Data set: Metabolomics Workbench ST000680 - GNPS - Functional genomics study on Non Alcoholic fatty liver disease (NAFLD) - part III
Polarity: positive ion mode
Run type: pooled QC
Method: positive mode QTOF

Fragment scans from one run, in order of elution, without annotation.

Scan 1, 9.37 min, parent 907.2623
strong (>30%): 907.2625
medium (5-30%): 355.0721 429.0874 430.0888
weak (<5%): 207.0323 221.0842 222.0817 281.0526 282.0495 295.1036 341.0210 342.0180 356.0707 415.0445 504.1129 589.5200 603.5330 604.5496 625.5065 871.7610 889.7892 890.2402

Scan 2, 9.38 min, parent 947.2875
strong (>30%): 947.2864
weak (<5%): 59.0627 911.7564 944.2650

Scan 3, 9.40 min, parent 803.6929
strong (>30%): 413.2657 803.6812
weak (<5%): 59.0631 184.0731 301.1416 431.2682 503.4139 520.4778 521.4550 521.4873 523.4874 533.4294 534.4839 535.4933 562.4916 743.5543 743.5991 785.6704 785.7300 785.7857 786.7514

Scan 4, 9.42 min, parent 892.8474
strong (>30%): 575.5023 603.5338 857.7584
medium (5-30%): 577.5171 593.5091 601.5186 605.5422 839.7496 875.7704
weak (<5%): 265.2517 313.2733 339.2897 547.4728 549.4879 573.4838 576.5056 591.4963 592.5004 604.5377 619.5237 621.5385

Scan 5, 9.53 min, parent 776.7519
strong (>30%): 522.5248 776.7430
medium (5-30%): 505.4266 507.4416 533.4545 540.5361 758.7427
weak (<5%): 284.2947 477.3945 479.4068 491.4153 494.4922 504.5124 519.4430 520.5114 521.4596 535.4676 538.5201 545.4551 547.4761 561.4893 573.4900

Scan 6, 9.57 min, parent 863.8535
strong (>30%): 564.4695 603.5337 604.5391
medium (5-30%): 563.4651 578.5226 846.7319 863.8587
weak (<5%): 88.1126 189.1654 225.1871 339.2873 340.2928 549.4860 550.4881 565.4847 576.5103 577.5166 590.4905 591.5022 592.5032 758.7391 776.7554

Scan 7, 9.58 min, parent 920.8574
strong (>30%): 603.5352 885.7907
medium (5-30%): 605.5408 621.5400 631.5639 903.8013
weak (<5%): 339.2899 575.5021 576.5090 577.5156 601.5220 602.5189 604.5386 619.5319 620.5309 629.5513 630.5522 867.7836

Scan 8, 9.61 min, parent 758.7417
strong (>30%): 184.0724 740.7276 758.7377
medium (5-30%): 264.2662 374.3787 502.5009 722.7131 741.6048
weak (<5%): 369.3552 722.7466 740.5875

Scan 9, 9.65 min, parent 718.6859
strong (>30%): 718.6776
medium (5-30%): 383.3303 384.3288 384.3446 577.5192 603.5410 701.6572
weak (<5%): 109.0999 137.1313 149.1313 163.1541 175.1445 177.1614 179.1797 184.0739 265.2449 369.3459 369.3638 370.3591 383.3159 483.4737 631.5916

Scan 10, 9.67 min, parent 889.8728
strong (>30%): 578.5223 590.4850 603.5353 604.5357 630.5568 872.7412 889.8669
medium (5-30%): 88.1131 549.4907 550.4860 575.5055 576.5061 577.5156 589.4835 591.5045 602.5295 606.5417 616.4950 618.5182 629.5408 784.7615 854.7345

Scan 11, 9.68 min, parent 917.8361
strong (>30%): 604.5393 617.5142 618.5202 882.7666 900.7767
medium (5-30%): 577.5226 578.5213 591.4966 592.5038 593.5111 594.5171 600.5117 601.5178 602.5241 603.5332 619.5301 620.5341 629.5532 630.5533 644.5319
weak (<5%): 576.5072 606.5547

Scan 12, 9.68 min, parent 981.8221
strong (>30%): 981.8210
weak (<5%): 281.0505 341.0213 355.0708 356.0670 429.0974 431.0875 503.1221 504.1136 505.1025 618.5442 630.5551 655.5189 682.5130 795.6540 896.7222 899.7441 923.7665 923.7993 937.5815 946.7698 964.8128

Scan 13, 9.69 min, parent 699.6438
strong (>30%): 59.0638 425.3942 579.5336 601.5095 617.5222 664.6215 664.6535
medium (5-30%): 253.2946 314.2742 375.2901 375.3038 382.3142 453.4294 454.4389 552.4991
weak (<5%): 313.2709 682.4791

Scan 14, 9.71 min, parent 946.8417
strong (>30%): 629.5508 911.8058 946.8348
medium (5-30%): 601.5164 603.5356 631.5654 929.8187
weak (<5%): 339.2920 575.5087 577.5207 604.5330 605.5479 621.5450 627.5352 630.5533 645.5384 646.5539 647.5311 655.5701 657.5794 673.5421 893.7893

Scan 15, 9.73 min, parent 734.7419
strong (>30%): 716.7281 734.7433
medium (5-30%): 184.0721
weak (<5%): 185.0786 313.2744 350.3832 365.3233 367.3519 368.3951 369.3528 369.3950 383.3344 385.3506 386.3803 674.6167 698.7151 699.6187 699.6690 716.6703 717.4432 717.5910 717.6454

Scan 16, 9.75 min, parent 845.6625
strong (>30%): 845.6718
medium (5-30%): 548.4745 574.4902 828.7805
weak (<5%): 59.0625 522.5278 545.4552 546.4603 547.4684 549.4837 571.4684 572.4751 573.4886 575.4943 576.4916 576.5145 593.4546 595.4691 602.5200 758.5828 810.7679 828.7195

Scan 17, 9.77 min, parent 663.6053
strong (>30%): 495.2640 551.3286 607.3926
medium (5-30%): 381.3480 383.1388 439.2058 663.6066
weak (<5%): 327.0790 409.3837

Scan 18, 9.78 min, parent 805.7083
strong (>30%): 522.5254 523.5294 534.4617 541.5390 787.7745
medium (5-30%): 284.2953 505.4253 505.5122 506.4282 507.4383 508.4465 520.4440 533.4567 535.4745 536.4751 540.5355 547.4740 548.4756 561.4873 562.4922 574.4908 576.5065

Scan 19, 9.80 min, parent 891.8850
strong (>30%): 891.8851
medium (5-30%): 88.1128 577.5197 578.5224 592.5029 604.5411 804.7789 874.7598
weak (<5%): 522.5256 547.4695 550.4833 574.4934 575.5030 576.5057 591.5004 603.5338 617.5206 618.5183 621.4881 622.5026 809.6667 856.7467

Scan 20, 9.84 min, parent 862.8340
strong (>30%): 88.1132 549.4873 575.5006 577.5191
medium (5-30%): 562.5171 563.5217 589.4868 603.5330 845.7568
weak (<5%): 235.0954 313.2762 339.2921 545.4497 547.4727 571.4768 573.4970 591.5005 827.7101 860.0484

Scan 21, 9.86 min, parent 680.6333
strong (>30%): 607.3893 663.4539
medium (5-30%): 495.2643 551.3293 680.6307
weak (<5%): 203.1819 409.3815 439.2048 661.3554

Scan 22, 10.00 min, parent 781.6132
strong (>30%): 507.4453 508.4449 510.4610 522.4600 524.4769 536.4744 538.4943 781.6095
medium (5-30%): 197.0798 481.4242 482.4285 496.4451 509.4583 521.4610 535.4752 537.4921 550.4918 551.5085 552.5044 563.5048 564.5175 578.5181

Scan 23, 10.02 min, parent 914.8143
strong (>30%): 603.5365 914.8083
medium (5-30%): 88.1131 601.5153 897.7560
weak (<5%): 259.2039 339.2909 549.4849 575.4957 577.5165 597.4877 615.4981 627.5348 629.5519 731.5909 879.7439 911.9012

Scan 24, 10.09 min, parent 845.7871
strong (>30%): 546.4601 574.4918 575.5031 576.5060
medium (5-30%): 339.2893 521.4570 522.4609 545.4574 547.4739 548.4766 549.4872 550.4913 571.4720 572.4754 573.4880 577.5184 578.5229 600.5056 602.5223 604.5364 828.7173
weak (<5%): 810.7037

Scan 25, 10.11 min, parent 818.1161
strong (>30%): 519.4337 547.4641 549.4871
medium (5-30%): 495.4505 521.4635 545.4529 547.4901 551.5110 573.4905 575.5000 603.5438
weak (<5%): 135.1130 184.0750 313.2729 313.2838 545.4879 547.5140 551.4935 577.5031 601.5378 800.8094 801.7049

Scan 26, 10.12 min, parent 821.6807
strong (>30%): 521.4565 522.4600 547.4724 548.4755 549.4869 550.4900 575.5038 576.5068 578.5218 604.5390
medium (5-30%): 237.2218 523.4713 524.4774 577.5195 603.5366 804.7182 819.1244
weak (<5%): 265.2534 285.2431 313.2747 314.2780 339.2904

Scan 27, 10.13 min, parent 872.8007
strong (>30%): 573.4878 575.5026 601.5190 603.5303 855.7438
medium (5-30%): 339.2907 547.4734 548.4766 549.4830 550.4906 551.4962 572.4755 574.4938 577.5167 599.5024 600.5090 602.5248 604.5417 605.5422 629.5472 837.7294
weak (<5%): 869.9777

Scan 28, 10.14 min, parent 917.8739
strong (>30%): 88.1134 603.5334 604.5385
medium (5-30%): 89.1163 618.5195 900.7786
weak (<5%): 89.0723 577.5239 578.5243 617.5162 629.5508 630.5592 631.5679 632.5607 851.7271 914.8956

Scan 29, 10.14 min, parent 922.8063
strong (>30%): 575.5050 601.5204 603.5371 623.5046 625.5201 651.5355 905.7606
medium (5-30%): 311.2554 313.2534 339.2869 547.4732 549.4877 573.4891 576.5078 577.5112 599.5027 627.5350 649.5204 653.5434 677.5500 887.7549 919.8368

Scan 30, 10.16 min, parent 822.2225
strong (>30%): 522.4601 548.4751 549.4863 550.4909 578.5215
medium (5-30%): 521.4553 523.4702 524.4756 547.4712 551.4957 575.5030 576.5061 577.5174 579.5274 604.5386
weak (<5%): 237.2203 313.2750 314.2776 525.4794 552.5080 603.5361 804.7222

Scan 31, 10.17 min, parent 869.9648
strong (>30%): 547.4726 573.4854 601.5146
medium (5-30%): 313.2721 339.2853 523.4694 549.4872 571.4720 575.5048 597.4846 599.5032 603.5335 627.5327 853.7269
weak (<5%): 233.1904 289.2523 309.2472 311.2588 521.4481 546.4514 625.5195 852.7130

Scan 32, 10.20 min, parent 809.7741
strong (>30%): 509.4573 510.4601 524.4758 535.4726 536.4772 537.4889 538.4916 549.4878 550.4930 563.5046 564.5079 578.5234
medium (5-30%): 521.4578 522.4598 523.4725 551.5048 552.5061 566.5205 577.5208 592.5400 792.7148
weak (<5%): 565.5197

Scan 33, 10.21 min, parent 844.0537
strong (>30%): 545.4581 573.4847 575.5066
medium (5-30%): 233.1946 299.2598 521.4504 521.4644 544.5553 547.4432 547.4760 549.4946 561.4717 561.4896 571.4568 577.5028 577.5372 589.5087 601.5005 604.5416 827.7028
weak (<5%): 561.5117 589.4662

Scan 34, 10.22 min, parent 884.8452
strong (>30%): 561.4896 575.5054 585.4902 613.5220 615.5359 867.7466
medium (5-30%): 275.2362 311.2587 339.2908 549.4869 559.4703 563.5059 573.4890 587.5061 589.5200 599.5060 611.5060 625.5164 627.5364 629.5513 849.7349 866.8338

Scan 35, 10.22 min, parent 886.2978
strong (>30%): 562.4905 563.4967 575.5049 576.5061 586.4921 614.5171 616.5464 868.7464 886.3027
medium (5-30%): 561.4859 564.5025 577.5168 581.8343 585.4952 587.5006 588.5088 589.5167 600.5036 601.5095 613.5209 615.5330 869.7499

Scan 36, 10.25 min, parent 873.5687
strong (>30%): 549.4885 550.4908 573.4872 574.4904 575.5024 576.5054 601.5198 602.5223 603.5341 604.5370 856.7479
medium (5-30%): 339.2896 340.2932 548.4761 577.5190 578.5228 599.5034 600.5078 628.5399 630.5553 838.7379 870.9858

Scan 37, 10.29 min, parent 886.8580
strong (>30%): 575.5043 587.5033 589.5187 601.5195 615.5350 869.7603
medium (5-30%): 339.2884 561.4885 563.5048 573.4883 603.5355 627.5311 851.7480
weak (<5%): 263.2361 265.2520 591.5365 599.5032 613.5192 629.5517 632.6298 868.8430 883.9550

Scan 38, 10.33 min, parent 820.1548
strong (>30%): 521.4604 523.4639 547.4532 547.4771 549.4745 549.5009 551.4991 575.4824 575.5081 577.5101 577.5280
medium (5-30%): 521.4845 551.5336

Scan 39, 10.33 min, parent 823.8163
strong (>30%): 523.4726 524.4756 549.4875 550.4908 551.5030 552.5070 577.5195 578.5225
medium (5-30%): 522.4581
weak (<5%): 211.2052 237.2217 239.2362 240.2389 265.2523 313.2737 314.2773 521.4579 580.5403 606.5533 806.7296 821.1248

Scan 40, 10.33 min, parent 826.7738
strong (>30%): 826.7651
medium (5-30%): 524.4773 525.4742 526.4843 527.4854 550.4908 551.4922 552.4993 553.5081 554.5111 555.5189 579.5305 580.5263 581.5308
weak (<5%): 239.2321 313.2766 523.4737 549.4866 577.5020 578.5292 580.5626 809.7557

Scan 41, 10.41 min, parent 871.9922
strong (>30%): 573.4856 603.5341
medium (5-30%): 339.2781 547.4650 548.4726 549.4954 574.5046 575.4977 575.5220 577.5054 599.4948 601.5073 601.5256 604.5358 627.5366
weak (<5%): 339.2988 551.5159 565.4964 599.5126 854.7307 855.7593 870.0033

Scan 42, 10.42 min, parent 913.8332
strong (>30%): 589.5215 590.5240 603.5352 604.5403 613.5196 614.5247 896.7820
medium (5-30%): 275.2372 339.2912 340.2940 575.5041 576.5073 592.5403 616.5390 627.5383 628.5399 642.5565 878.7686 895.8677
weak (<5%): 602.5239 610.8757 615.5372

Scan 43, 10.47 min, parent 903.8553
strong (>30%): 602.5244 603.5281 604.5328 605.5423 606.5446 886.7881
medium (5-30%): 340.2931 576.5075 577.5129 578.5209 579.5267 580.5295 601.5186 628.5370 629.5430 630.5495 631.5591 632.5627 868.7740
weak (<5%): 339.2898 341.2971 900.9283

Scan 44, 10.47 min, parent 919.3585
strong (>30%): 613.8899 614.8981 919.3571
weak (<5%): 88.1135 603.5439 612.8808 612.9144 612.9267 615.8998

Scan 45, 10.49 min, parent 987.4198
strong (>30%): 905.7620
medium (5-30%): 102.1271 116.1420 987.4271
weak (<5%): 88.1114 103.1337 104.0702 578.4959

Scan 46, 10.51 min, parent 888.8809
strong (>30%): 589.5198 603.5356
medium (5-30%): 339.2906 563.5045 575.5065 577.5212 591.5351 601.5209 615.5372 617.5527 629.5526 871.7802
weak (<5%): 251.2379 265.2532 561.4894 565.5201 587.5010 587.6425 853.7633 885.9626

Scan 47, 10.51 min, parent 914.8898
strong (>30%): 603.5364 615.5361
medium (5-30%): 589.5209 591.5337 601.5189 617.5518 629.5524 897.7949
weak (<5%): 265.2528 277.2538 339.2898 563.5027 575.5037 577.5204 587.5056 627.5364 632.6372 641.5479 643.5665 655.5673 879.7772 896.8783

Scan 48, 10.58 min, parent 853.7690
strong (>30%): 552.5060 553.5081 554.5159 578.5279 579.5232 580.5278
medium (5-30%): 550.4841 551.4965 577.5099 581.5424 582.5382
weak (<5%): 239.2337 549.4868 581.5617 606.5496 607.5555 851.0612

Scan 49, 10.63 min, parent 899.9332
strong (>30%): 575.5026 576.5054 577.5164 601.5191 603.5361 628.5396 882.7707
medium (5-30%): 289.2562 578.5097 599.4926 599.5170 600.4838 600.5046 600.5357 602.5229 604.5403 626.5138 627.5270 629.5528 630.5582 864.7363 883.7880

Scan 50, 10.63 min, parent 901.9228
strong (>30%): 603.5347
medium (5-30%): 577.5190 578.5222 601.5192 602.5231 604.5389 628.5360 629.5500 884.7752 885.7903
weak (<5%): 265.2533 289.2519 313.2733 339.2898 575.5048 576.5056 605.5506 627.5344 630.5576 631.5654 632.5700 866.7652

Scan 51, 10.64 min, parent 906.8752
strong (>30%): 604.5372 605.5416 606.5449 607.5478
medium (5-30%): 579.5258 580.5286 603.5355 632.5607 633.5636 889.8053
weak (<5%): 578.5206 581.5338 608.5596 609.5631 630.5483 631.5546 903.9295

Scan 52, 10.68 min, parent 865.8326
strong (>30%): 564.5084 565.5207 566.5238 577.5206 578.5239 591.5355 592.5402
medium (5-30%): 552.5084 563.5041 579.5333 580.5383 594.5558 605.5494 606.5554
weak (<5%): 265.2545 538.4930 550.4916 551.5042 593.5497 620.5695 848.7830 863.0321

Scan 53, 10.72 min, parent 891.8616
strong (>30%): 591.5361 592.5391 604.5398
medium (5-30%): 566.5253 577.5204 578.5253 589.5189 590.5240 603.5368 605.5526 606.5555 617.5530 618.5562 874.7994
weak (<5%): 563.5024 564.5078 565.5231 576.5092 580.5362 594.5469 620.5720 632.5724

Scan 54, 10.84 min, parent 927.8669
strong (>30%): 603.5369 604.5388 628.5410
medium (5-30%): 289.2517 339.2921 627.5356 629.5623 630.5608 910.8013
weak (<5%): 271.2421 340.2928 578.5316 602.5259 605.5479

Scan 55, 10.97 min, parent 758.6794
strong (>30%): 184.0732 383.3698 758.6835
medium (5-30%): 301.2889 313.2958 369.3541 381.3500 741.6337 741.6740 756.2401
weak (<5%): 161.1303 175.1470 189.1705 217.1923 243.2037 259.2440 287.2705 299.2679 359.2880 359.3139 756.1509

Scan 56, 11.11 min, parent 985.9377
strong (>30%): 660.6016 685.6131 686.6163 688.6329 968.8747
medium (5-30%): 601.5186 602.5228 603.5348 604.5381 606.5536 629.5507 630.5548 632.5688 634.5856 658.5845 659.5971 684.6005 687.6293 712.6327 713.6428 714.6486 950.8652

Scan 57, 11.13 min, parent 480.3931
strong (>30%): 88.1126 480.3954
medium (5-30%): 89.1175 167.9926 281.0508 462.2470
weak (<5%): 89.0782 90.1156 90.1263 372.9565 463.3734 463.4038

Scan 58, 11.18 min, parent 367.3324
strong (>30%): 88.1135 89.1166
weak (<5%): 280.0941 301.1468 322.3163

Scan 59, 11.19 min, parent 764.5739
strong (>30%): 764.5807
medium (5-30%): 102.1264
weak (<5%): 60.0826 369.3496 370.3702 579.5632 623.4755 623.5064

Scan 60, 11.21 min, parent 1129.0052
strong (>30%): 1129.0131
medium (5-30%): 573.4878 575.5017 577.5210 603.5372 829.7302 855.7508
weak (<5%): 313.2770 547.4698 549.4882 551.5042 599.4999 599.5217 601.5251 605.5524 631.5673 811.7424 837.7407 857.7599 1068.8359 1068.8927 1111.9878

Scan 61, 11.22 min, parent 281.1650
strong (>30%): 149.0223 150.0257 151.0274
medium (5-30%): 205.0842 206.0880 207.0921 281.1655
weak (<5%): 58.0742 65.0422 93.0373 94.0365 121.0265 122.0311 123.0337 239.1472

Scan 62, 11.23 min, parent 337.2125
strong (>30%): 59.0632 337.2100
medium (5-30%): 254.1481
weak (<5%): 95.0857 254.1882 295.2216

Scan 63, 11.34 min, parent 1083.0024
strong (>30%): 1082.9915
medium (5-30%): 88.1130
weak (<5%): 369.3630 603.5297 1022.8372 1079.5764
